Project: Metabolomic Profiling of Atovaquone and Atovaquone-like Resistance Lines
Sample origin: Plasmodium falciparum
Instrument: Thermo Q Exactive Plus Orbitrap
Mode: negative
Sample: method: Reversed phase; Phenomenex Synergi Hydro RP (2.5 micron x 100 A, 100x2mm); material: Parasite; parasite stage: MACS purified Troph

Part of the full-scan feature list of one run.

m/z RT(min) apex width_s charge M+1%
133.014 7.42 3.5e5 35 - -
190.971 7.42 3.4e5 4 - -
85.008 7.42 3.3e5 4 - -
211.010 7.42 3.2e5 10 1 9
139.038 7.42 2.9e5 4 - -
109.008 7.42 2.8e5 4 1 14
188.975 7.42 2.4e5 4 - -
141.976 7.42 2.2e5 4 - -
129.015 7.42 2.2e5 4 - -
112.986 7.42 1.6e5 19 - -
222.938 7.42 1.6e5 4 - -
125.023 7.42 1.6e5 4 - -
124.962 7.42 1.5e5 4 - -
143.971 7.42 1.4e5 4 - -
108.012 7.42 1.4e5 4 - -
280.239 7.42 1.3e5 4 1 22
152.019 7.42 1.1e5 4 - -
118.036 7.42 1.1e5 4 - -
96.980 7.42 1.1e5 4 - -
165.035 7.42 1.1e5 4 - -
128.018 7.42 9.0e4 4 - -
264.952 7.43 5.0e5 4 - -
191.020 7.43 4.6e5 6 1 7
154.975 7.43 3.0e5 7 - -
273.218 7.43 2.8e5 4 1 14
331.260 7.43 2.3e5 4 1 17
149.043 7.43 2.1e5 4 - -
275.198 7.43 1.8e5 4 - -
198.918 7.43 1.7e5 11 - -
175.097 7.43 1.6e5 8 - -
172.098 7.43 1.5e5 17 - -
186.965 7.43 1.4e5 6 - -
149.045 7.43 1.3e5 11 - -
155.011 7.43 1.2e5 5 - -
134.047 7.43 1.1e5 22 - -
362.929 7.43 1.1e5 4 - -
232.119 7.43 1.1e5 15 - -
220.952 7.43 1.1e5 7 - -
383.232 7.43 1.1e5 4 - -
348.195 7.43 1.1e5 4 - -
235.119 7.43 1.0e5 5 - -
219.087 7.43 1.0e5 4 - -
327.169 7.43 9.2e4 9 - -
159.103 7.44 4.1e5 16 - -
164.957 7.44 3.2e5 4 - -
201.017 7.44 2.7e5 3 - -
234.976 7.44 1.9e5 7 - -
102.020 7.44 1.5e5 6 - -
96.979 7.44 1.5e5 6 - -
187.001 7.44 1.1e5 4 - -
164.889 7.44 9.7e4 4 - -
423.092 7.45 5.6e5 5 1 13
423.030 7.45 4.4e5 5 1 14
402.092 7.45 3.9e5 5 1 13
127.001 7.45 3.8e5 4 - -
88.988 7.45 2.9e5 6 - -
274.104 7.45 2.3e5 6 1 13
202.987 7.45 1.2e5 5 - -
521.006 7.45 1.2e5 8 - -
195.043 7.45 1.1e5 4 - -
265.169 7.46 6.6e5 4 1 14
211.074 7.46 3.1e5 4 1 8
194.095 7.46 1.5e5 5 - -
210.090 7.46 1.4e5 6 - -
208.074 7.46 1.3e5 5 - -
223.020 7.46 1.2e5 4 - -
284.155 7.47 6.0e5 4 1 14
249.174 7.47 3.0e5 4 1 11
153.869 7.47 2.6e5 3 - -
155.866 7.47 1.6e5 4 - -
248.142 7.47 1.0e5 5 - -
270.140 7.48 4.9e5 4 1 15
193.035 7.48 4.6e5 11 1 6
116.972 7.48 3.8e5 4 - -
156.925 7.48 3.7e5 13 - -
192.959 7.48 2.1e5 5 - -
118.969 7.48 1.5e5 4 - -
484.987 7.48 1.2e5 5 - -
214.113 7.49 6.9e5 8 1 11
135.895 7.49 5.6e5 5 1 6
152.872 7.49 2.2e5 5 - -
198.054 7.49 1.9e5 7 - -
252.905 7.49 1.6e5 6 - -
549.062 7.49 1.0e5 5 1 20
193.816 7.50 2.3e5 5 - -
190.905 7.50 1.4e5 7 - -
162.839 7.50 1.3e5 7 - -
160.842 7.50 1.3e5 7 - -
349.054 7.50 1.1e5 8 - -
340.995 7.50 1.1e5 4 - -
326.065 7.51 6.9e5 5 1 11
201.802 7.51 4.8e5 5 - -
233.800 7.51 3.1e5 8 - -
236.804 7.51 1.9e5 8 - -
233.803 7.51 1.9e5 8 - -
232.799 7.51 1.5e5 7 - -
489.041 7.51 1.5e5 5 - -
316.981 7.51 1.4e5 9 - -
424.966 7.51 1.4e5 5 - -
235.797 7.51 9.5e4 7 - -
173.057 7.51 9.4e4 8 - -
294.999 7.52 4.8e5 7 1 7
234.802 7.52 4.5e5 8 - -
236.799 7.52 4.1e5 9 - -
232.801 7.52 3.4e5 7 - -
234.799 7.52 3.1e5 7 - -
230.801 7.52 3.0e5 7 - -
231.803 7.52 3.0e5 8 - -
228.804 7.52 2.8e5 8 - -
290.088 7.52 2.5e5 5 1 13
238.801 7.52 2.0e5 8 - -
235.800 7.52 1.9e5 8 - -
459.007 7.52 1.4e5 7 1 19
238.796 7.52 1.4e5 7 - -
236.796 7.52 9.4e4 5 - -
272.089 7.53 5.7e5 5 1 14
264.988 7.53 3.2e5 5 1 5
180.860 7.53 1.5e5 10 - -
286.970 7.53 1.1e5 5 - -
178.859 7.54 1.1e5 7 - -
177.860 7.54 1.0e5 10 - -
208.867 7.55 1.2e5 25 - -
148.864 7.55 9.5e4 4 - -
203.098 7.59 4.4e5 23 - -
124.991 7.61 1.0e5 2 - -
152.996 7.61 1.0e5 5 - -
182.023 7.63 1.7e5 6 - -
148.864 7.63 1.5e5 4 - -
116.035 7.64 3.7e5 6 1 5
127.017 7.65 1.8e5 12 - -
124.991 7.65 1.8e5 4 - -
366.960 7.66 1.2e5 8 - -
290.965 7.67 1.7e5 12 - -
294.989 7.67 9.2e4 7 - -
206.983 7.68 6.5e5 10 - -
128.035 7.68 1.8e5 17 - -
260.088 7.69 5.0e5 6 1 10
228.965 7.69 4.1e5 11 1 4
146.032 7.69 3.7e5 16 - -
364.164 7.70 2.3e5 18 - -
208.980 7.70 2.2e5 9 - -
148.864 7.70 1.9e5 8 - -
144.035 7.71 5.1e5 18 - -
229.083 7.71 3.8e5 18 1 9
89.015 7.71 2.1e5 4 - -
290.088 7.71 1.8e5 8 - -
144.870 7.72 6.0e5 15 - -
253.101 7.72 3.1e5 18 1 9
128.035 7.72 2.4e5 3 - -
135.895 7.72 2.3e5 5 - -
162.842 7.72 1.0e5 16 - -
87.009 7.73 2.1e5 4 - -
89.009 7.73 1.4e5 3 - -
89.013 7.73 9.5e4 3 - -
257.095 7.74 1.0e5 18 - -
146.867 7.75 5.9e5 15 - -
362.167 7.75 1.5e5 19 1 18
269.054 7.76 5.9e5 6 1 8
113.036 7.76 3.8e5 5 - -
439.096 7.76 3.8e5 5 1 15
186.045 7.76 1.7e5 11 - -
187.042 7.77 7.2e5 11 1 6
366.161 7.77 1.2e5 18 1 15
250.880 7.77 9.9e4 4 - -
87.009 7.78 2.4e5 7 - -
418.230 7.78 2.0e5 20 1 17
239.044 7.79 6.1e5 7 - -
94.925 7.79 5.7e5 29 - -
89.032 7.79 3.7e5 9 - -
420.227 7.79 2.6e5 21 1 18
241.041 7.79 2.1e5 6 - -
242.078 7.79 1.2e5 5 - -
89.039 7.79 1.1e5 4 - -
179.056 7.80 5.2e5 9 1 6
173.057 7.80 3.4e5 6 1 9
89.018 7.80 2.2e5 6 - -
290.099 7.80 2.0e5 7 1 12
206.870 7.80 1.9e5 23 - -
89.035 7.80 1.6e5 4 - -
190.905 7.80 1.2e5 10 - -
89.010 7.80 9.6e4 3 - -
325.115 7.81 3.1e5 8 - -
371.051 7.82 2.9e5 4 1 9
254.878 7.82 1.4e5 6 - -
89.016 7.83 3.8e5 7 - -
319.043 7.83 3.2e5 17 - -
94.981 7.83 1.3e5 6 - -
310.081 7.83 1.1e5 6 - -
89.034 7.83 1.0e5 9 - -
252.877 7.83 9.9e4 5 - -
314.905 7.83 9.1e4 11 - -
297.014 7.84 6.0e5 5 1 6
136.026 7.84 5.8e5 7 - -
252.881 7.84 4.2e5 6 - -
399.083 7.84 4.2e5 4 1 9
135.895 7.84 3.9e5 12 - -
216.928 7.84 3.3e5 11 - -
250.880 7.84 2.9e5 5 - -
249.881 7.84 2.8e5 5 - -
246.882 7.84 2.5e5 6 - -
274.104 7.84 2.5e5 5 1 13
429.057 7.84 2.1e5 5 - -
251.881 7.84 1.7e5 6 - -
254.883 7.84 1.6e5 6 - -
248.880 7.84 1.4e5 8 - -
116.035 7.84 1.4e5 8 - -
212.887 7.84 1.3e5 11 - -
326.076 7.84 1.2e5 6 - -
318.996 7.84 1.2e5 5 - -
96.922 7.84 1.1e5 27 - -
256.996 7.85 2.3e5 6 - -
298.963 7.85 9.1e4 6 - -
326.989 7.86 2.5e5 12 - -
179.034 7.86 1.9e5 8 - -
128.050 7.86 1.0e5 2 - -
227.030 7.86 9.3e4 4 - -
134.031 7.87 2.6e5 10 - -
128.048 7.87 1.3e5 5 - -
459.006 7.87 9.9e4 8 - -
180.007 7.88 1.8e5 6 - -
114.024 7.89 2.8e5 11 - -
247.013 7.89 2.6e5 26 1 16
181.030 7.89 2.0e5 9 - -
286.970 7.89 1.5e5 14 - -
180.033 7.89 1.1e5 8 - -
218.067 7.90 4.4e5 5 1 8
189.057 7.90 3.6e5 9 - -
133.031 7.90 2.1e5 13 - -
423.030 7.90 1.3e5 10 - -
188.061 7.90 1.1e5 6 - -
129.032 7.91 2.5e5 6 - -
218.090 7.92 2.8e5 29 1 14
286.024 7.92 1.5e5 5 - -
279.060 7.92 1.2e5 4 - -
240.049 7.93 3.2e5 7 1 9
247.994 7.93 1.8e5 5 - -
168.914 7.93 1.1e5 14 - -
183.025 7.93 1.1e5 11 - -
192.958 7.94 4.5e5 28 - -
216.093 7.94 4.1e5 26 - -
128.020 7.94 2.0e5 5 - -
287.052 7.95 5.2e5 5 - -
300.049 7.95 2.6e5 10 1 11
156.991 7.95 2.1e5 6 - -
128.050 7.95 1.8e5 5 - -
133.014 7.95 1.3e5 55 - -
187.001 7.98 4.4e5 21 - -
85.008 7.98 2.3e5 24 - -
194.955 7.98 1.7e5 25 - -
127.017 7.98 1.2e5 28 - -
172.031 7.98 9.5e4 31 - -
165.035 7.98 9.2e4 24 - -
284.155 7.99 3.0e5 26 1 18
111.004 7.99 1.4e5 26 - -
257.004 7.99 1.3e5 14 - -
272.155 7.99 1.3e5 24 - -
139.038 7.99 1.2e5 22 - -
248.142 7.99 9.8e4 27 - -
153.868 8.00 1.3e5 24 - -
311.015 8.00 1.1e5 11 - -
157.012 8.01 2.5e5 16 - -
168.944 8.02 2.3e5 8 - -
149.045 8.02 1.6e5 55 - -
264.137 8.02 1.1e5 28 - -
370.010 8.03 3.6e5 8 - -
192.988 8.03 2.7e5 7 - -
146.962 8.03 2.0e5 7 - -
208.983 8.03 1.7e5 26 - -
198.054 8.03 1.7e5 26 - -
213.071 8.03 1.6e5 25 - -
210.090 8.03 1.3e5 24 - -
204.124 8.03 1.1e5 7 - -
391.992 8.03 1.0e5 9 - -
119.035 8.04 4.8e5 54 - -
246.978 8.04 4.5e5 8 - -
201.017 8.04 2.7e5 33 - -
248.975 8.04 1.6e5 8 - -
208.962 8.04 1.6e5 7 - -
147.030 8.04 1.3e5 7 - -
416.036 8.04 1.2e5 8 - -
192.991 8.04 9.2e4 8 - -
290.043 8.05 4.9e5 7 1 11
432.010 8.05 3.2e5 8 1 13
265.169 8.05 2.0e5 29 - -
669.074 8.05 1.7e5 6 1 27
372.007 8.05 1.3e5 8 - -
323.228 8.06 2.5e5 20 - -
208.075 8.06 1.1e5 25 - -
538.123 8.06 9.4e4 5 - -
267.065 8.07 6.4e5 10 1 9
239.059 8.07 4.0e5 6 1 10
261.041 8.07 1.4e5 7 - -
285.086 8.08 2.8e5 6 1 13
301.059 8.08 1.8e5 6 - -
139.017 8.09 1.1e5 19 - -
211.074 8.10 4.7e5 26 - -
271.037 8.10 1.1e5 7 - -
345.276 8.11 1.7e5 35 - -
229.156 8.11 1.4e5 30 - -
131.010 8.13 9.0e4 27 - -
118.969 8.14 3.6e5 25 - -
186.966 8.14 2.6e5 25 - -
149.043 8.14 2.4e5 22 - -
215.054 8.14 2.1e5 22 - -
151.038 8.14 1.6e5 20 - -
195.043 8.14 1.4e5 26 - -
129.015 8.14 1.3e5 19 - -
154.015 8.14 1.2e5 26 - -
198.976 8.14 1.1e5 24 - -
102.957 8.14 1.1e5 24 - -
164.957 8.15 1.7e5 21 - -
155.011 8.15 1.6e5 25 - -
153.015 8.15 1.6e5 26 - -
109.008 8.15 1.4e5 25 - -
119.032 8.15 1.3e5 25 - -
152.019 8.15 1.2e5 25 - -
289.033 8.16 4.7e5 16 - -
157.012 8.17 2.3e5 11 - -
140.987 8.17 9.2e4 7 - -
160.999 8.21 5.4e5 19 1 5
114.896 8.21 4.1e5 6 - -
116.894 8.21 3.7e5 6 - -
205.983 8.21 2.9e5 10 - -
180.842 8.21 1.6e5 6 - -
253.030 8.21 1.5e5 23 - -
118.890 8.21 1.4e5 6 - -
178.844 8.21 1.4e5 7 - -
281.978 8.21 1.2e5 10 - -
176.896 8.21 1.0e5 6 - -
199.072 8.21 9.9e4 6 - -
265.050 8.22 3.6e5 5 1 8
254.959 8.22 2.1e5 22 - -
260.976 8.22 1.5e5 20 - -
178.894 8.22 1.0e5 6 - -
162.920 8.22 1.0e5 6 - -
327.020 8.23 4.9e5 5 1 9
285.067 8.23 1.2e5 6 - -
284.990 8.23 1.1e5 18 - -
329.097 8.25 1.1e5 5 - -
299.006 8.26 5.8e5 22 1 9
283.070 8.26 3.9e5 6 1 12
305.023 8.26 1.9e5 16 - -
267.046 8.26 1.5e5 13 - -
203.067 8.26 1.2e5 6 - -
181.009 8.26 9.5e4 13 - -
202.987 8.27 5.1e5 23 1 7
307.080 8.27 4.1e5 2 - -
209.004 8.27 2.7e5 16 - -
143.991 8.27 1.3e5 11 - -
125.023 8.27 1.2e5 20 - -
129.015 8.27 1.2e5 5 - -
174.992 8.28 9.4e4 15 - -
251.071 8.30 6.2e5 5 1 8
175.097 8.30 1.1e5 43 - -
426.035 8.32 3.1e5 13 - -
364.035 8.33 2.5e5 12 - -
366.032 8.33 9.2e4 12 - -
253.060 8.34 3.9e5 7 1 11
330.054 8.34 1.8e5 12 - -
306.132 8.35 1.4e5 5 - -
187.072 8.35 1.4e5 8 - -
733.119 8.35 9.4e4 9 1 26
272.089 8.36 3.0e5 8 - -
342.053 8.36 1.5e5 9 - -
226.145 8.37 2.3e5 69 1 15
280.079 8.37 1.1e5 8 - -
711.137 8.39 1.6e5 8 - -
651.107 8.39 1.2e5 9 - -
491.085 8.40 2.5e5 11 - -
406.002 8.40 1.9e5 8 1 14
404.045 8.42 3.6e5 13 1 14
306.021 8.42 1.6e5 9 - -
410.062 8.42 1.2e5 14 - -
657.124 8.42 9.1e4 10 - -
145.050 8.48 1.5e5 15 - -
129.015 8.48 1.0e5 8 - -
215.033 8.49 3.0e5 9 - -
205.983 8.49 1.7e5 11 - -
303.049 8.51 1.1e5 18 - -
229.012 8.54 7.4e5 12 - -
284.155 8.55 9.6e4 15 - -
148.980 8.55 9.2e4 16 - -
117.036 8.55 9.1e4 18 - -
322.045 8.58 3.8e5 11 1 10
180.088 8.59 3.0e5 94 - -
118.969 8.59 2.9e5 16 - -
261.029 8.59 2.1e5 17 - -
260.976 8.59 2.1e5 15 - -
253.030 8.59 1.5e5 15 - -
143.071 8.59 1.4e5 48 - -
202.987 8.60 6.2e5 18 - -
160.999 8.60 6.1e5 16 1 4
211.010 8.60 4.4e5 107 - -
156.991 8.60 3.8e5 50 - -
169.048 8.60 3.7e5 18 - -
157.123 8.60 3.2e5 174 - -
162.077 8.60 3.0e5 175 - -
192.958 8.60 2.8e5 15 - -
112.986 8.60 2.5e5 52 - -
155.071 8.60 2.5e5 49 - -
